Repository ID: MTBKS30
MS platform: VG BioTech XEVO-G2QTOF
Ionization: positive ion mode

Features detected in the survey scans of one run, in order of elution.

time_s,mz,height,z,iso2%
656,144.984,4.7e2,-,-
656,614.489,3.5e2,-,-
656,109.101,3.1e2,-,-
656,518.363,3.0e2,-,-
656,352.324,6.4e2,-,-
656,111.118,3.6e2,-,-
656,570.455,3.0e2,-,-
656,617.423,3.9e2,-,-
656,411.213,3.1e2,-,-
656,297.241,5.6e2,-,-
656,616.416,4.4e2,-,-
656,422.385,3.6e2,-,-
656,279.231,7.1e2,1,-
656,599.414,4.2e2,-,-
656,251.185,3.5e2,-,-
656,153.125,6.4e2,-,-
656,415.278,5.0e2,-,-
656,317.210,3.8e2,-,-
656,269.241,3.0e2,-,-
656,615.394,2.9e2,-,-
656,591.390,5.5e2,-,-
656,635.420,3.8e2,1,-
656,391.284,3.3e2,-,-
656,633.409,3.1e2,-,-
657,333.300,5.2e2,-,-
657,465.376,4.3e2,1,-
657,617.426,3.9e2,-,-
657,279.094,3.3e2,-,-
657,591.383,3.2e2,-,-
657,547.366,4.9e2,-,-
657,371.257,4.3e2,-,-
657,265.252,4.1e2,-,-
657,616.410,3.7e2,-,-
657,526.431,5.8e2,1,-
657,128.106,3.6e2,-,-
657,547.360,4.5e2,-,-
657,570.454,4.2e2,-,-
657,352.317,4.0e2,-,-
657,466.399,3.1e2,-,-
657,482.407,6.7e2,-,-
657,421.352,6.3e2,-,-
657,235.134,4.2e2,-,-
657,615.411,3.3e2,-,-
657,158.119,2.9e2,-,-
658,153.128,6.0e2,-,-
658,503.335,7.0e2,-,-
658,438.378,4.8e2,-,-
658,333.297,4.3e2,-,-
658,617.412,2.9e2,-,-
658,415.283,6.5e2,-,-
658,181.122,6.4e2,-,-
658,265.250,3.3e2,-,-
658,236.139,2.9e2,-,-
658,202.180,3.5e2,-,-
658,526.423,3.2e2,-,-
659,503.327,5.8e2,-,-
659,265.254,4.1e2,-,-
659,549.178,3.8e2,1,-
659,378.326,2.9e2,-,-
659,240.162,4.9e2,-,-
659,153.133,4.6e2,-,-
659,333.294,4.5e2,-,-
659,371.253,4.0e2,-,-
659,235.132,3.1e2,-,-
659,421.350,5.6e2,-,-
659,549.170,3.5e2,-,-
659,526.433,3.4e2,-,-
659,123.118,3.2e2,-,-
659,885.554,2.9e2,-,-
659,268.079,6.0e2,-,-
659,151.098,3.4e2,-,-
659,637.307,7.0e2,-,-
659,459.310,5.5e2,-,-
659,102.126,4.1e2,-,-
659,240.155,4.9e2,-,-
659,415.274,4.3e2,-,-
660,153.140,3.4e2,-,-
660,100.076,3.3e2,-,-
660,295.231,3.1e2,-,-
660,109.099,3.7e2,-,-
660,333.299,4.5e2,-,-
660,352.318,3.4e2,-,-
660,635.410,3.1e2,-,-
660,225.164,5.3e2,-,-
660,459.305,4.0e2,-,-
660,282.254,3.0e2,-,-
660,181.127,3.0e2,-,-
660,279.233,4.7e2,-,-
660,637.317,4.7e2,-,-
660,279.095,3.5e2,-,-
660,371.258,4.3e2,1,-
660,293.207,3.1e2,-,-
660,170.095,3.3e2,-,-
660,391.286,3.2e2,-,-
660,255.232,5.3e2,-,-
660,226.184,3.0e2,-,-
661,181.124,3.1e2,-,-
661,297.245,4.5e2,-,-
661,236.144,3.0e2,-,-
661,153.136,4.2e2,-,-
